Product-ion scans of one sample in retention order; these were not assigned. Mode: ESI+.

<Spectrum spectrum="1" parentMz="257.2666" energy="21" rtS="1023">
<mass>257.2668 195.0127 196.0055 194.0092 175.2130 56.9671 89.8868</mass>
<I>100.00 3.08 1.55 1.12 0.95 0.93 0.93</I>
</Spectrum>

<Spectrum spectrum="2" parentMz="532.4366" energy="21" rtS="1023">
<mass>142.1226 508.3346 121.9894 347.8735 149.1622 433.1065 57.9095 90.9731</mass>
<I>100.00 35.91 32.79 30.71 29.96 28.88 28.66 28.25</I>
</Spectrum>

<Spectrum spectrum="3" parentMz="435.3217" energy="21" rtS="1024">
<mass>435.3268 296.8660 104.9963 57.9884 219.8457 98.9841 317.7450 158.0783</mass>
<I>100.00 23.52 22.83 22.35 21.96 21.30 20.45 19.62</I>
</Spectrum>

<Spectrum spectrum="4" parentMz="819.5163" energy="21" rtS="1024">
<mass>102.1280 763.4810 306.2953 158.9638 172.0428 337.0760</mass>
<I>100.00 89.21 87.01 85.40 78.66 74.37</I>
</Spectrum>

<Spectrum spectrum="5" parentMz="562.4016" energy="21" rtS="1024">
<mass>88.1122 562.3989 263.3087 342.4211 392.1999 154.0923 65.0341 382.9103 464.0854 332.0834 499.1994 121.8320</mass>
<I>100.00 30.93 21.35 18.71 18.29 18.12 17.99 17.90 17.83 17.61 17.24 16.93</I>
</Spectrum>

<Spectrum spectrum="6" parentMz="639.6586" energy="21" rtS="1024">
<mass>102.1276 103.1311 566.5662 538.5378 209.0831 85.1192 156.8495 352.7224 625.9311 215.9275 153.0437</mass>
<I>100.00 20.85 16.09 15.09 14.12 13.51 13.51 13.45 13.35 12.84 12.02</I>
</Spectrum>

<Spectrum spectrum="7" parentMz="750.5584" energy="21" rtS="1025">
<mass>88.1120 750.5580</mass>
<I>100.00 54.64</I>
</Spectrum>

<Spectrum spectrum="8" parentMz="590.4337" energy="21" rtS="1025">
<mass>102.1278 590.4308 561.3384 420.3176 198.1091</mass>
<I>100.00 35.89 18.99 18.98 14.93</I>
</Spectrum>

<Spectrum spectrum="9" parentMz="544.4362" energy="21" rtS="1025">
<mass>227.0845 428.9307 158.9643 81.9600 252.1747 532.3138 454.8567 349.8763</mass>
<I>100.00 68.49 67.31 58.81 56.45 55.77 54.87 51.43</I>
</Spectrum>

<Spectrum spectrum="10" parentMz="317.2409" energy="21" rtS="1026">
<mass>102.1277 111.1233 53.0080 234.7403 262.9469</mass>
<I>100.00 9.50 9.04 8.78 8.33</I>
</Spectrum>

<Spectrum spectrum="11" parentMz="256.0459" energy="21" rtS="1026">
<mass>256.0461 194.0093 125.1073</mass>
<I>100.00 61.32 9.15</I>
</Spectrum>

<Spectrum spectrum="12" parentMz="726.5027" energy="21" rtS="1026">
<mass>102.1277 726.4975 682.1768 392.4597 103.0213 98.8937</mass>
<I>100.00 14.32 13.57 12.78 12.62 11.48</I>
</Spectrum>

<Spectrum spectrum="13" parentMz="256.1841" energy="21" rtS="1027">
<mass>256.1840 194.0092 125.1072</mass>
<I>100.00 4.24 0.77</I>
</Spectrum>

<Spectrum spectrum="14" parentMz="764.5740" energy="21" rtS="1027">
<mass>102.1278 203.0849 103.1312 476.8167 131.9551</mass>
<I>100.00 55.62 46.31 18.01 11.88</I>
</Spectrum>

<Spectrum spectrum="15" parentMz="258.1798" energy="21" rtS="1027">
<mass>258.1789 203.0850 196.0055 168.1645 161.0719 65.9577 99.9382 113.9893 151.0925 160.0229 163.8969</mass>
<I>100.00 16.24 11.69 3.62 3.52 3.48 3.46 3.37 3.31 3.25 2.80</I>
</Spectrum>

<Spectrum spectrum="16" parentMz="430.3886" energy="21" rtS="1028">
<mass>158.9639 60.0809 430.3879 64.9774 98.9843 310.8261 418.0490 324.6506 274.0504 225.7852 74.0998 109.8649</mass>
<I>100.00 18.66 11.94 11.23 6.81 6.54 6.39 5.44 5.40 5.19 5.16 5.05</I>
</Spectrum>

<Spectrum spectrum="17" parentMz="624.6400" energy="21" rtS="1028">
<mass>88.1121 513.2584 295.1031 360.4222 236.8944 236.8793</mass>
<I>100.00 25.15 15.59 14.67 14.38 13.33</I>
</Spectrum>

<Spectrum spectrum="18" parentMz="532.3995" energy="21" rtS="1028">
<mass>142.1226 109.9730 518.4490 242.7604 234.1019 313.8372</mass>
<I>100.00 42.21 37.89 33.96 31.86 30.03</I>
</Spectrum>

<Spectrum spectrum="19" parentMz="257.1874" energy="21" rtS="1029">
<mass>257.1875 195.0126 66.0813 138.0206 57.9839</mass>
<I>100.00 2.46 1.03 0.80 0.79</I>
</Spectrum>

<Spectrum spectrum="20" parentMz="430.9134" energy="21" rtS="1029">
<mass>158.9640 64.9775 430.9138 60.0808 208.9532 398.4760 329.0880 233.9731 100.0815</mass>
<I>100.00 17.13 14.71 11.79 5.45 5.38 4.64 4.43 4.17</I>
</Spectrum>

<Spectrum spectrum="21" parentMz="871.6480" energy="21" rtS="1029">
<mass>209.2012 203.0850 133.8413 362.8222 510.3716 420.0750</mass>
<I>100.00 53.37 12.01 11.26 10.27 9.52</I>
</Spectrum>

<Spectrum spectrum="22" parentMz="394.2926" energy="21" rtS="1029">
<mass>209.1177 151.0279 352.9580 183.2372 141.1793 315.7853 287.3390 294.7632 150.1812</mass>
<I>100.00 38.50 37.89 34.92 33.61 33.48 33.16 32.20 31.31</I>
</Spectrum>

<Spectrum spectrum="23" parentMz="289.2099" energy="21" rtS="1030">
<mass>88.1121 185.8963 86.9770 261.3057 130.9949 83.8967 78.0398</mass>
<I>100.00 11.83 10.76 10.11 9.81 9.62 9.44</I>
</Spectrum>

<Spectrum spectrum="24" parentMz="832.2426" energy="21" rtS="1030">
<mass>832.2390 355.0699 299.0614 221.0846 281.0516 415.0347 239.0941 359.0276 619.2565 696.8571 140.8866 286.2468 279.8133</mass>
<I>100.00 43.09 13.79 9.92 8.63 8.45 6.02 4.64 4.50 4.01 3.82 3.75 3.35</I>
</Spectrum>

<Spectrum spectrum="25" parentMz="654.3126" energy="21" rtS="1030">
<mass>88.1121 603.6562 537.3949 142.0370 275.7114</mass>
<I>100.00 16.67 15.95 15.52 12.99</I>
</Spectrum>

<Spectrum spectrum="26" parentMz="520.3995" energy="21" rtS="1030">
<mass>102.1279 89.0600 508.7487 362.9620 171.1671 142.8933 320.9901 210.2659 64.9775 432.7121</mass>
<I>100.00 75.88 57.81 56.40 56.01 55.71 54.69 53.91 53.52 50.93</I>
</Spectrum>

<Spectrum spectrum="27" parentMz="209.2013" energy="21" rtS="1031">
<mass>209.2011 149.0233 167.0339 127.1230</mass>
<I>100.00 4.00 0.65 0.53</I>
</Spectrum>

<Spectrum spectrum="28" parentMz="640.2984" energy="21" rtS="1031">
<mass>102.1275 538.5373 103.1311 185.1193 171.0999 207.8976 241.2824 298.1308</mass>
<I>100.00 31.10 29.49 21.81 19.07 17.74 17.37 17.05</I>
</Spectrum>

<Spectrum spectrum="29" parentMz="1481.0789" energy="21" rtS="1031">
<mass>1192.7043 1226.7214 315.3514 533.5991 735.0219 328.7871 258.2893 667.6367</mass>
<I>100.00 99.46 92.63 89.16 85.60 80.71 78.47 76.37</I>
</Spectrum>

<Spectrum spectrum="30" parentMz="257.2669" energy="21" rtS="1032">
<mass>257.2669 195.0128 194.0098 204.2312 113.1126 196.0048 179.7809</mass>
<I>100.00 2.29 1.20 1.00 0.89 0.86 0.73</I>
</Spectrum>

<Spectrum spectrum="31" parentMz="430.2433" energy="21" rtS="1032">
<mass>158.9641 430.2438 64.9774 60.0809 193.8759 127.8308 375.9744 317.0636 211.7876 198.8109 193.9672 274.0184 128.9442</mass>
<I>100.00 80.32 22.12 16.35 9.87 7.56 7.39 7.35 7.17 7.13 6.95 6.84 6.39</I>
</Spectrum>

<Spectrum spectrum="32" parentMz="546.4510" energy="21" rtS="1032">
<mass>156.1384 428.2101 139.8634 63.9469 355.7166</mass>
<I>100.00 35.85 30.92 25.60 24.49</I>
</Spectrum>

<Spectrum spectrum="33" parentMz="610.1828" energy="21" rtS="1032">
<mass>610.1851 355.0698 537.5363 74.0966 468.7145 458.0887 207.9445 109.9001</mass>
<I>100.00 75.54 19.70 11.34 11.16 9.68 9.27 9.09</I>
</Spectrum>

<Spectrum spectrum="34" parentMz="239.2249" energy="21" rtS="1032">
<mass>102.1277 122.1220 103.0732 66.0107 108.8452</mass>
<I>100.00 7.03 6.38 6.23 6.01</I>
</Spectrum>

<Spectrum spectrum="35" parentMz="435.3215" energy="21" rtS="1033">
<mass>435.3244 142.6259 59.6160 310.9260 82.2890 126.2671 181.5257 408.5680 141.1527 247.5347 126.6792 89.3100</mass>
<I>100.00 26.66 23.77 22.63 22.14 21.24 20.86 20.14 19.37 19.29 19.01 17.97</I>
</Spectrum>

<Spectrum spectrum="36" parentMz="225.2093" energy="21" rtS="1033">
<mass>102.1277 100.1120 88.1119 83.0857</mass>
<I>100.00 74.20 19.03 7.40</I>
</Spectrum>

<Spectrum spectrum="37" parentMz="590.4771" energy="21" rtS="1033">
<mass>590.4313</mass>
<I>100.00</I>
</Spectrum>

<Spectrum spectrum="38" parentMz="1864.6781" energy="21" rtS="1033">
<mass>586.1979 599.8599 482.0361 1383.0068 850.0973 523.2450 279.3929 224.3567 206.2959 242.1665</mass>
<I>100.00 98.93 96.48 92.29 90.62 88.13 87.79 82.13 82.03 78.96</I>
</Spectrum>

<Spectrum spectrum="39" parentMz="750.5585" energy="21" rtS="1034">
<mass>88.1120 750.5580</mass>
<I>100.00 59.91</I>
</Spectrum>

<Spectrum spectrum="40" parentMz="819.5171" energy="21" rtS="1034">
<mass>156.1743 657.4374 513.0334 143.0517</mass>
<I>100.00 91.31 89.45 77.93</I>
</Spectrum>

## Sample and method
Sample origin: Homo sapiens; human cytomegalovirus
Mass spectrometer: Thermo Orbitrap Exploris 240
Method: positive mode, reversed phase C18
Treatment: HCMV infection with vehicle (water)
Time: 72 hours post infection
Material: cultured primary fibroblast cells
Strain: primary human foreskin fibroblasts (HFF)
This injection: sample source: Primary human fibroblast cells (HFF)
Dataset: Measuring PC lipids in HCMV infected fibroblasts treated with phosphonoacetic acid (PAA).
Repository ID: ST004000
